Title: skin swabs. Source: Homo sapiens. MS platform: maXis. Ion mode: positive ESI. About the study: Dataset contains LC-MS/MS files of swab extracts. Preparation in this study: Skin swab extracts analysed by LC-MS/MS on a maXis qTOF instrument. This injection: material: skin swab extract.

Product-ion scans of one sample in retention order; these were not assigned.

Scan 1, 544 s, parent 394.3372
peak_list:
  98.9920: 18
  116.9431: 15
  151.0950: 13
  177.9261: 13
  212.1674: 12
  228.1156: 100
  228.1462: 13
  229.1208: 13
  244.1472: 11
  251.1669: 8
  265.9203: 9
  298.3635: 11
  310.3289: 12
  322.2558: 21
  324.2699: 8
  347.0174: 8
  392.2734: 7
  392.3554: 14

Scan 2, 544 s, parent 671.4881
peak_list:
  216.1310: 34
  242.9923: 32
  271.1866: 30
  288.1459: 46
  312.2178: 44
  356.0779: 37
  362.0543: 37
  371.0518: 36
  426.9128: 30
  429.9652: 34
  457.2759: 32
  495.3199: 36
  505.4050: 40
  538.2260: 46
  584.4555: 32
  640.4347: 64
  640.9346: 83
  661.4268: 36
  668.5364: 58
  669.0977: 36
  669.4457: 100
  669.9668: 77

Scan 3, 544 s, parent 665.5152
peak_list:
  115.0757: 44
  121.1064: 37
  124.0850: 32
  125.9385: 37
  171.1368: 60
  228.1219: 44
  243.1767: 47
  345.1829: 36
  381.2832: 33
  383.9367: 28
  402.9674: 31
  428.8112: 39
  447.2793: 27
  488.0099: 30
  500.3882: 30
  563.3827: 38
  617.4048: 45
  625.0034: 34
  640.4393: 100
  660.5696: 31
  662.9354: 29
  663.5318: 44

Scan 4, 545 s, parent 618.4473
peak_list:
  99.0824: 8
  101.0942: 13
  115.0725: 9
  115.1117: 72
  117.0903: 78
  173.1533: 100
  173.2150: 7
  174.1423: 6
  175.1326: 73
  176.1388: 10
  177.1358: 7
  199.1705: 8
  233.1746: 67
  234.1749: 9
  251.1813: 7
  289.1985: 6
  291.2174: 24
  307.2383: 7
  349.2590: 27
  367.2614: 7
  407.3031: 10
  465.3405: 16

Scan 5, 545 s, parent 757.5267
peak_list:
  97.0666: 26
  101.0746: 43
  101.0950: 33
  117.0913: 28
  213.1103: 37
  228.0527: 33
  228.1192: 100
  235.0295: 36
  301.0775: 26
  445.2853: 30
  447.7631: 27
  511.8387: 39
  549.4861: 33
  617.4475: 26
  640.4420: 61
  640.9444: 57
  657.9124: 45
  702.1475: 46
  703.1194: 39
  718.2244: 33
  723.5035: 36
  754.8345: 37

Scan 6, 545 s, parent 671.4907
peak_list:
  111.0670: 9
  199.1643: 8
  219.2193: 12
  228.1204: 19
  253.9524: 10
  281.0467: 9
  307.1773: 9
  417.2768: 10
  505.2895: 11
  506.3878: 12
  591.3754: 9
  640.4504: 10
  640.4749: 11
  640.9484: 37
  641.4445: 22
  642.4549: 16
  668.5750: 8
  669.4131: 9
  669.5471: 20
  669.9389: 16
  669.9855: 17
  671.4990: 100

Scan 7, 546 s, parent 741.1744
peak_list:
  147.0657: 16
  221.0874: 15
  225.0439: 15
  239.0919: 19
  266.0286: 11
  267.0058: 17
  281.0506: 100
  282.0527: 25
  285.0172: 17
  299.0603: 94
  300.0622: 27
  301.0597: 11
  326.9686: 32
  341.0192: 23
  359.0246: 30
  415.0392: 36
  429.0901: 46
  430.0861: 18
  431.0937: 21
  503.1091: 89
  504.1140: 24
  505.1081: 21

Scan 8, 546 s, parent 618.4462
peak_list:
  99.0834: 15
  101.0980: 27
  115.0748: 29
  115.1136: 51
  116.1172: 32
  117.0912: 100
  118.0931: 12
  133.0836: 9
  136.0848: 8
  173.1541: 47
  174.1597: 16
  175.1354: 79
  231.1988: 15
  233.1759: 50
  234.1784: 15
  256.9447: 8
  291.2188: 32
  331.9543: 14
  349.2508: 8
  405.3148: 8
  407.2975: 8
  465.3444: 8

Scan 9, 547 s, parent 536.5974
peak_list:
  117.0898: 15
  228.1201: 17
  228.7814: 13
  233.1835: 10
  265.0842: 9
  281.2932: 24
  282.2781: 100
  283.2867: 25
  284.3408: 11
  299.3097: 13
  318.7965: 23
  320.7988: 15
  363.7975: 24
  399.1498: 10
  408.7899: 23
  453.7933: 17
  471.7944: 28
  489.8108: 35
  490.8144: 16
  505.8111: 11
  512.8284: 17
  533.3792: 10

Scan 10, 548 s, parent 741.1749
peak_list:
  99.0817: 17
  147.0663: 15
  149.0444: 19
  151.0412: 17
  221.0823: 36
  228.1285: 19
  281.0515: 70
  299.0624: 100
  300.0619: 16
  322.0881: 19
  326.9650: 28
  341.0152: 21
  355.0686: 28
  356.0690: 20
  359.0246: 29
  369.1176: 25
  430.0846: 21
  431.0910: 23
  434.2878: 16
  503.1079: 79
  504.1093: 74
  640.4261: 17

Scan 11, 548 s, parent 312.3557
peak_list:
  172.1126: 12
  256.1210: 24
  312.3581: 100

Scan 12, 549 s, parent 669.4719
peak_list:
  135.0816: 45
  139.0395: 33
  163.1042: 42
  248.9165: 41
  262.8357: 36
  293.2095: 35
  299.0677: 44
  301.2200: 50
  315.0851: 38
  355.0712: 100
  391.2966: 42
  402.2253: 46
  509.3597: 44
  565.3032: 35
  603.3973: 43
  623.7649: 50
  640.4400: 35
  644.5850: 50
  666.4066: 38
  666.5720: 89
  667.5934: 57
  667.7812: 92

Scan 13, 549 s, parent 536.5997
peak_list:
  104.0409: 5
  149.1319: 5
  228.1158: 8
  229.1192: 5
  281.2988: 7
  282.2755: 17
  283.2696: 5
  298.3468: 4
  299.3009: 13
  318.7880: 7
  356.0731: 4
  381.7958: 5
  408.7827: 5
  426.8027: 10
  453.7453: 5
  453.7861: 6
  469.8037: 5
  471.7873: 9
  489.7980: 19
  490.8035: 6
  499.4461: 4
  536.6077: 100

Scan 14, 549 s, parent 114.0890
peak_list:
  113.0798: 19
  114.0905: 100

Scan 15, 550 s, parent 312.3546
peak_list:
  137.1334: 100
  157.1355: 70
  195.1435: 70
  214.9829: 33
  267.0805: 85
  294.0531: 56
  296.2422: 83
  310.2514: 37
  310.3045: 65
  310.3404: 55

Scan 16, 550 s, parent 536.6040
peak_list:
  109.1062: 11
  172.8575: 11
  229.8110: 12
  274.8001: 13
  281.2932: 37
  282.2768: 100
  285.3333: 11
  299.3087: 21
  316.8029: 14
  318.7981: 23
  363.7888: 22
  367.2299: 12
  381.7935: 11
  397.7981: 11
  408.7791: 24
  427.8133: 13
  453.7729: 13
  471.7954: 52
  477.3101: 11
  489.8050: 17
  491.0985: 13
  512.8145: 12

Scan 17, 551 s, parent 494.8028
peak_list:
  123.1162: 18
  133.0982: 21
  228.7898: 23
  229.7983: 21
  238.8314: 16
  274.8000: 37
  275.8117: 19
  305.1497: 19
  310.0893: 19
  314.9326: 21
  318.7923: 100
  319.7939: 17
  363.8188: 26
  415.8071: 19
  427.8484: 20
  454.7787: 18
  471.7905: 51
  475.3898: 19
  479.1478: 21
  488.9473: 29
  489.8056: 51
  492.5472: 17

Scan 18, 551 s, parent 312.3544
peak_list:
  125.0831: 100
  209.1882: 26
  228.1203: 80
  256.1448: 65
  267.0463: 75
  273.0829: 67
  296.2180: 70
  310.3164: 81

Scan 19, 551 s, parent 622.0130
peak_list:
  87.0400: 80
  101.0672: 77
  115.1100: 84
  139.1479: 71
  171.1370: 66
  172.1511: 60
  173.1827: 100
  175.1296: 76
  191.1703: 63
  227.9273: 70
  228.1163: 71
  249.9789: 88
  251.1828: 61
  289.9468: 89
  339.2883: 81
  361.8223: 66
  387.9788: 62
  430.3479: 62
  477.9874: 67
  485.2092: 65
  601.0090: 76
  619.4300: 67

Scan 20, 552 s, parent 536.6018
peak_list:
  150.1002: 5
  199.1662: 9
  229.8038: 5
  246.8078: 5
  274.8065: 10
  281.2967: 19
  282.2791: 30
  298.3426: 7
  299.3029: 9
  318.7907: 14
  330.9639: 5
  336.8021: 5
  363.7990: 10
  379.8024: 5
  381.7949: 5
  397.7882: 6
  408.7860: 20
  453.7830: 12
  471.7867: 14
  489.8019: 23
  491.8121: 5
  536.6083: 100

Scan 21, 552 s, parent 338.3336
peak_list:
  113.0575: 87
  117.9591: 62
  121.0995: 100
  125.1303: 16
  223.2027: 78
  245.2281: 50
  260.0395: 30
  264.1540: 20
  322.3241: 63
  336.2939: 28

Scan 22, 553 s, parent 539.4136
peak_list:
  112.9976: 6
  129.1086: 6
  141.1422: 6
  163.0964: 6
  175.0345: 6
  212.1504: 6
  231.0703: 9
  257.1822: 7
  276.8043: 6
  282.2820: 30
  283.2856: 16
  284.3269: 5
  285.2823: 6
  300.0628: 6
  312.1844: 7
  355.0593: 10
  453.8247: 6
  491.8123: 6
  536.6110: 100
  537.3851: 5
  537.5381: 32
  537.6122: 59

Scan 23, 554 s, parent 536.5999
peak_list:
  175.1343: 21
  199.1728: 37
  228.1163: 30
  234.0696: 22
  274.7787: 29
  281.2940: 39
  282.2788: 100
  283.2824: 61
  300.3164: 21
  318.7924: 73
  319.7950: 20
  363.7910: 39
  364.8018: 26
  408.8017: 32
  426.8007: 34
  453.7858: 58
  465.7782: 23
  471.7892: 70
  472.8045: 27
  489.8024: 39
  489.8255: 44
  513.8228: 21

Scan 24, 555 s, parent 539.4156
peak_list:
  251.2211: 7
  265.2697: 10
  269.2754: 7
  281.0515: 8
  281.2965: 9
  282.2790: 40
  284.2658: 24
  291.0230: 7
  297.1940: 8
  298.2766: 10
  298.3518: 8
  299.3090: 14
  353.0689: 7
  359.0698: 9
  365.7807: 9
  445.2964: 8
  491.7968: 9
  522.4783: 11
  536.5626: 12
  536.6119: 100
  537.5331: 34
  537.6157: 71

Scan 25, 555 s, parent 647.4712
peak_list:
  99.0827: 6
  101.0960: 14
  115.1111: 88
  117.0907: 100
  118.0949: 12
  173.1535: 59
  174.1528: 12
  175.1330: 80
  231.2006: 10
  232.1971: 6
  233.1749: 47
  234.1762: 13
  249.1655: 6
  268.1382: 5
  291.2192: 16
  309.2299: 5
  347.2764: 5
  349.2562: 14
  408.3159: 6
  523.3809: 8
  644.3592: 6
  645.4702: 6

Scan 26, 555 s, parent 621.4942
peak_list:
  161.1152: 37
  175.1380: 47
  201.9246: 31
  228.1262: 100
  247.0514: 29
  269.9338: 26
  285.1834: 28
  288.1917: 29
  288.9415: 28
  309.3223: 36
  315.2315: 33
  349.9611: 27
  363.9782: 26
  405.3199: 32
  413.9723: 26
  452.0908: 28
  484.7816: 31
  491.3013: 28
  540.0095: 47
  559.1147: 39
  562.4797: 31
  618.4599: 36

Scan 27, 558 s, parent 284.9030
peak_list:
  111.1139: 19
  116.9704: 17
  208.0516: 18
  212.1156: 9
  212.8819: 9
  215.8769: 11
  228.0167: 6
  228.1205: 37
  228.9746: 18
  229.1051: 14
  230.8727: 21
  233.8993: 47
  243.8873: 100
  256.8812: 10
  261.8923: 44
  262.8987: 12
  264.9976: 6
  279.9101: 19
  283.2849: 18

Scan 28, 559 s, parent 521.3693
peak_list:
  109.1034: 18
  155.1449: 16
  201.1423: 13
  229.1768: 11
  240.8422: 11
  265.1810: 11
  298.3513: 25
  301.0559: 11
  327.2494: 69
  328.9525: 11
  349.2421: 15
  355.2825: 100
  356.2867: 16
  357.2945: 20
  363.1047: 10
  377.2643: 35
  378.2569: 16
  419.2581: 10
  477.8404: 13
  504.1018: 14
  518.3596: 13
  518.5583: 10

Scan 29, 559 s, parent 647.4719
peak_list:
  99.0793: 12
  101.0982: 20
  115.0763: 14
  115.1116: 100
  116.1161: 23
  117.0920: 51
  141.1646: 15
  159.1385: 17
  173.1532: 91
  175.1319: 77
  231.1571: 18
  231.1948: 21
  233.1740: 12
  283.1687: 15
  283.2720: 25
  291.2173: 33
  349.2622: 34
  349.2921: 14
  388.2203: 12
  407.3015: 23
  645.3643: 12
  645.5093: 16

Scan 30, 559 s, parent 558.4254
peak_list:
  83.0868: 10
  219.0573: 8
  228.1300: 11
  255.9829: 7
  282.2867: 6
  285.0020: 5
  287.1890: 7
  327.2556: 24
  328.2583: 9
  355.2798: 100
  356.2817: 20
  364.0353: 6
  494.8208: 6
  518.0043: 5
  521.3823: 10
  536.7072: 9
  555.3745: 6
  555.4867: 7
  555.5277: 8
  556.4470: 5

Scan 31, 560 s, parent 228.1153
peak_list:
  155.9732: 100

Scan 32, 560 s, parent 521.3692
peak_list:
  98.9872: 100
  109.1023: 41
  149.1343: 35
  184.9913: 37
  190.9003: 36
  223.0608: 61
  265.0136: 29
  270.3133: 40
  270.9749: 28
  281.0512: 35
  297.2059: 30
  314.0686: 28
  327.2528: 47
  332.2159: 34
  339.2390: 40
  355.2823: 74
  356.2860: 35
  377.2679: 92
  400.9890: 31
  419.1413: 32
  518.3035: 33
  518.7444: 55

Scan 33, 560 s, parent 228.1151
peak_list:
  93.9731: 71
  141.9828: 71
  153.1334: 72
  170.0969: 65
  186.1218: 73
  200.9739: 64
  204.9584: 76
  210.0623: 100

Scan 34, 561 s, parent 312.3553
peak_list:
  172.9653: 32
  196.0726: 67
  228.1211: 81
  229.1210: 43
  232.9715: 31
  244.0989: 46
  253.9653: 31
  264.0584: 48
  289.0455: 30
  295.2991: 43
  310.1699: 52
  310.3058: 100

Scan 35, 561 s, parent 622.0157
peak_list:
  171.1360: 87
  226.1039: 50
  228.1204: 63
  243.9460: 54
  247.9295: 49
  251.1798: 74
  291.9412: 100
  292.2292: 81
  309.9519: 74
  345.2274: 58
  356.3435: 89
  392.2398: 81
  393.9714: 57
  426.3317: 68
  426.9753: 53
  467.1887: 53
  475.9615: 62
  477.9873: 58
  539.9980: 55
  603.5272: 50
  619.0831: 95
  619.7263: 67

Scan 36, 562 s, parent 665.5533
peak_list:
  101.0964: 31
  115.9682: 36
  173.1623: 29
  174.1531: 27
  190.9028: 28
  197.1155: 32
  233.1901: 31
  265.2544: 27
  291.2120: 30
  294.0331: 27
  309.2776: 33
  366.2819: 30
  495.2593: 100
  528.3032: 27
  559.3651: 29
  563.0275: 55
  658.4867: 30
  662.4673: 29
  663.4442: 49
  663.5115: 27
  663.5927: 27
  663.7498: 39

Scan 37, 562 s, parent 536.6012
peak_list:
  80.9452: 17
  175.0225: 18
  228.1192: 32
  229.8061: 20
  246.8074: 37
  272.7934: 19
  273.7951: 17
  274.8024: 36
  280.8735: 18
  281.2925: 19
  282.2823: 100
  283.2793: 52
  284.3288: 18
  300.3116: 18
  318.7921: 79
  363.7924: 49
  379.7930: 21
  408.7910: 36
  449.8125: 21
  471.7989: 24
  487.8056: 28
  489.7981: 57

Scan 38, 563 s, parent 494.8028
peak_list:
  201.8626: 34
  245.7965: 45
  255.1103: 42
  288.0829: 69
  290.8076: 43
  318.7936: 91
  334.8105: 32
  347.9914: 39
  361.8105: 67
  363.7887: 100
  436.0361: 28
  450.1057: 32
  451.7952: 39
  453.7845: 62
  463.9547: 38
  469.7995: 50
  471.7935: 36
  472.7997: 30
  475.3908: 48
  479.3702: 41
  489.8096: 94
  490.8313: 37

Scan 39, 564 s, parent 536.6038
peak_list:
  95.0884: 11
  229.8018: 11
  262.2482: 10
  281.2918: 32
  282.2788: 100
  290.8004: 23
  299.3044: 11
  318.7910: 26
  363.7854: 14
  381.8083: 11
  397.7940: 13
  408.7860: 16
  453.7884: 20
  464.9378: 13
  465.7904: 11
  471.7928: 31
  487.8219: 11
  489.8048: 29
  490.8091: 14
  513.8159: 10
  518.4924: 11
  519.4889: 12

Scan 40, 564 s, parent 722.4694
peak_list:
  166.1077: 7
  189.1839: 7
  327.0820: 16
  383.1423: 52
  384.1435: 7
  439.2033: 80
  440.2027: 16
  495.2653: 100
  496.2666: 40
  551.3256: 56
  552.3430: 23
  574.1592: 6
  607.3915: 54
  608.3923: 33
  663.4512: 100
  664.4565: 43
  665.4637: 18
  681.4858: 6
  685.4267: 51
  698.5121: 6
  719.5455: 6
  720.5088: 7

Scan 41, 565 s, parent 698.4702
peak_list:
  81.0285: 18
  157.1232: 19
  173.1588: 59
  185.1349: 21
  243.1735: 20
  270.2113: 19
  270.7142: 23
  272.1927: 28
  365.2484: 21
  371.1090: 19
  429.0931: 18
  453.0960: 17
  464.2964: 20
  485.3468: 24
  643.8401: 26
  652.0314: 18
  663.6555: 17
  694.9778: 23
  695.6955: 23
  696.0002: 46
  696.0390: 18
  696.5075: 100

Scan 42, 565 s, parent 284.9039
peak_list:
  116.9734: 22
  126.9524: 16
  202.8691: 27
  213.8909: 21
  215.8860: 17
  216.8915: 22
  220.8728: 21
  221.0007: 32
  222.8555: 21
  225.8771: 21
  228.1245: 18
  230.8768: 25
  234.9054: 26
  240.8725: 36
  243.8838: 100
  245.8646: 13
  259.8818: 21
  261.8986: 40
  262.8950: 21
  265.1768: 21
  267.2000: 22
  279.9067: 18

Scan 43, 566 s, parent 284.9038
peak_list:
  100.9547: 14
  192.8719: 18
  202.8737: 12
  204.8673: 17
  215.8881: 40
  228.1210: 66
  230.8572: 19
  231.8548: 14
  243.8822: 25
  244.8810: 17
  251.2113: 21
  261.8945: 100

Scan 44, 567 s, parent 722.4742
peak_list:
  251.0396: 7
  327.0774: 9
  328.0845: 4
  383.1384: 18
  384.1412: 6
  439.2028: 51
  440.2041: 21
  495.2646: 79
  496.2727: 19
  497.2772: 7
  551.3320: 41
  552.3282: 20
  607.3894: 46
  608.3934: 5
  609.3861: 11
  663.4515: 100
  664.4549: 44
  665.4601: 18
  685.4360: 34

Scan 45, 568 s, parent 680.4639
peak_list:
  173.1533: 32
  175.1325: 75
  177.1656: 19
  187.0703: 20
  233.1788: 30
  380.2416: 20
  383.1422: 26
  439.1964: 61
  441.2018: 20
  495.2607: 85
  551.3384: 22
  552.3387: 35
  607.3976: 47
  608.3859: 30
  609.4139: 25
  663.4611: 100
  664.4521: 36
  665.4562: 36
  676.7672: 29
  677.4650: 21
  677.6768: 53
  677.7742: 29

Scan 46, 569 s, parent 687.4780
peak_list:
  115.1122: 81
  116.1178: 19
  117.0920: 13
  159.1400: 10
  173.1529: 100
  175.1312: 19
  214.1572: 13
  231.1921: 43
  233.1779: 24
  234.1798: 10
  243.1748: 18
  272.2007: 9
  272.6993: 8
  289.2296: 9
  301.7195: 14
  330.2318: 8
  371.2448: 16
  429.2838: 16
  446.3136: 11
  485.3530: 11
  487.3182: 9
  685.4340: 85

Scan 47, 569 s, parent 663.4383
peak_list:
  193.0248: 13
  215.9982: 15
  228.1162: 16
  233.1834: 23
  234.1814: 13
  251.0406: 33
  309.2836: 15
  327.0782: 44
  383.1394: 48
  384.1432: 24
  439.2044: 59
  440.2017: 16
  493.2730: 18
  495.2630: 100
  496.2688: 43
  546.7751: 13
  549.3240: 13
  551.3346: 55
  552.3214: 44
  607.3851: 28
  608.3867: 55
  609.4066: 16

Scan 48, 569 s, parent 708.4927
peak_list:
  115.1105: 20
  173.1578: 38
  233.1744: 24
  245.2341: 24
  251.0441: 31
  269.1877: 19
  327.0816: 37
  383.1366: 22
  384.1371: 22
  439.2021: 65
  441.2436: 23
  495.2633: 76
  496.2643: 62
  551.3008: 45
  551.3310: 54
  607.3885: 69
  663.4585: 100
  664.4670: 63
  705.9835: 21
  706.1311: 32
  706.4668: 26
  706.5130: 20

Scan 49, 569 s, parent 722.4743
peak_list:
  165.0374: 26
  180.1111: 20
  383.1408: 78
  439.2079: 100
  439.2476: 18
  440.2057: 23
  441.2076: 19
  495.2610: 98
  551.3384: 92
  552.3587: 29
  553.3642: 19
  607.3998: 90
  608.3923: 29
  663.4532: 83
  663.5139: 29
  664.4559: 86
  665.4835: 23
  685.4302: 91
  705.7525: 18
  712.3631: 18
  719.6471: 23
  720.4650: 19

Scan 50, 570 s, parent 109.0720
peak_list:
  98.5134: 100

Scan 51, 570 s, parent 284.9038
peak_list:
  117.9558: 22
  126.9672: 4
  181.9899: 21
  203.8617: 14
  217.8871: 17
  219.9157: 22
  220.8649: 14
  226.8939: 17
  228.1196: 83
  240.2243: 16
  243.8899: 100
  243.9793: 14
  244.8833: 23
  245.8814: 26
  247.1560: 10
  256.9115: 16
  257.9153: 20
  261.8958: 71
  263.9029: 12
  279.9180: 41

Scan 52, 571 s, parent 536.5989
peak_list:
  117.0899: 16
  205.2021: 16
  214.0100: 15
  281.2914: 34
  281.3341: 23
  282.2770: 100
  291.8060: 20
  310.3051: 15
  318.7932: 36
  363.7923: 38
  371.0958: 23
  406.7984: 24
  407.7902: 16
  408.7854: 34
  451.8027: 33
  453.7928: 53
  454.7856: 25
  471.7994: 63
  472.8075: 15
  477.4128: 15
  489.8070: 98
  513.8263: 20

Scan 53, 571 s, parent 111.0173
peak_list:
  88.0033: 82
  100.0163: 100
  111.0204: 86

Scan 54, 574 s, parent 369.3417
peak_list:
  85.1057: 24
  103.0543: 31
  147.1177: 82
  149.1358: 64
  161.1361: 100
  165.1686: 36
  175.1497: 25
  183.0146: 24
  229.1965: 58
  230.1969: 29
  235.2497: 28
  244.2088: 29
  284.0318: 24
  286.0164: 39
  286.2603: 26
  290.0554: 25
  310.1373: 42
  313.2129: 35
  317.1553: 26
  324.0017: 32
  352.2758: 34
  355.0630: 33

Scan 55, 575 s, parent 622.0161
peak_list:
  228.1144: 26
  235.9719: 24
  239.0558: 17
  242.0584: 22
  250.2205: 21
  255.0002: 21
  260.0468: 26
  289.1200: 22
  310.3135: 20
  341.2758: 16
  357.3078: 21
  395.9582: 21
  436.9436: 22
  452.9774: 20
  481.2798: 29
  542.0074: 17
  557.4503: 22
  576.3596: 22
  596.9947: 18
  601.4713: 19
  620.4868: 17
  622.0235: 100

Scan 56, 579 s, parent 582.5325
peak_list:
  97.0997: 27
  133.0856: 21
  254.0321: 31
  281.0534: 19
  281.2997: 24
  282.2752: 100
  306.2782: 19
  318.3008: 24
  400.8230: 18
  409.9761: 26
  414.1942: 15
  417.2990: 27
  496.2337: 22
  516.9650: 16
  545.1636: 16
  546.5355: 28
  553.4310: 37
  557.8501: 20
  564.0833: 17
  564.5328: 72
  565.5342: 29
  580.6143: 18

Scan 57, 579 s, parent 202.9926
peak_list:
  121.0458: 42
  133.9650: 35
  151.9680: 37
  162.9092: 47
  163.9460: 37
  163.9595: 43
  178.9628: 40
  179.9766: 100
  198.9729: 31

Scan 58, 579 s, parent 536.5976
peak_list:
  140.1115: 23
  170.8619: 21
  228.1141: 22
  229.8027: 25
  245.8036: 20
  274.8018: 68
  280.8594: 25
  282.2807: 53
  289.7882: 25
  296.3298: 23
  318.7877: 54
  363.7842: 47
  381.7978: 30
  406.7850: 20
  408.7832: 84
  426.8011: 42
  453.7913: 42
  471.7932: 59
  472.7999: 25
  489.8044: 100
  494.8155: 41
  533.4377: 22

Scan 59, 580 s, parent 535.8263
peak_list:
  98.9838: 19
  202.8686: 20
  274.8037: 25
  281.2921: 22
  282.2738: 22
  284.3289: 23
  318.7981: 32
  361.7905: 20
  363.7841: 32
  364.7919: 18
  381.7952: 28
  397.7947: 22
  408.7781: 20
  410.8077: 18
  451.8000: 27
  453.7829: 51
  470.7964: 19
  471.7984: 48
  489.8007: 100
  490.8044: 27
  533.4535: 40
  533.4877: 23

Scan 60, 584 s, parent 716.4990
peak_list:
  101.0949: 16
  115.1106: 66
  116.1150: 31
  117.0934: 20
  159.1363: 13
  173.1547: 100
  214.1514: 18
  233.1784: 20
  243.1759: 29
  256.1684: 15
  289.2418: 14
  298.7463: 25
  301.2205: 26
  307.2525: 13
  371.2422: 28
  388.2678: 13
  485.3654: 13
  503.3546: 15
  543.3972: 19
  549.4108: 93
  713.5703: 24
  714.5550: 18

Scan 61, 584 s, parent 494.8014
peak_list:
  83.0825: 52
  98.9836: 59
  149.1342: 57
  235.0951: 58
  255.8743: 52
  256.1208: 55
  273.7966: 80
  312.2165: 73
  318.7899: 69
  351.0374: 68
  381.8027: 82
  408.7858: 87
  409.7959: 62
  432.9482: 57
  451.8284: 74
  452.3456: 69
  456.9927: 66
  471.7987: 100
  479.3967: 56
  489.7986: 83
  489.9169: 66
  491.8063: 68

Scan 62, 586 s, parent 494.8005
peak_list:
  125.0725: 17
  170.8662: 20
  187.1129: 30
  194.0117: 20
  228.1182: 24
  245.0289: 17
  248.0332: 24
  263.1292: 18
  282.2804: 17
  318.8019: 20
  325.1704: 17
  363.7937: 24
  368.7963: 20
  382.8031: 23
  426.7988: 23
  441.4416: 21
  452.4129: 21
  469.7969: 19
  470.7939: 26
  471.7940: 100
  477.4633: 18
  489.8096: 48

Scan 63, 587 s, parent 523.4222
peak_list:
  124.0889: 71
  247.8732: 80
  285.8611: 70
  295.7267: 39
  297.0117: 56
  298.8617: 80
  299.8862: 53
  308.1963: 100
  317.9127: 67
  320.0215: 70
  330.8339: 59
  379.1813: 56
  405.9636: 88
  415.0435: 82
  439.1350: 54
  443.3299: 75
  443.9760: 83
  447.3858: 63
  452.2119: 61
  459.9605: 74
  521.3462: 60
  521.4883: 38
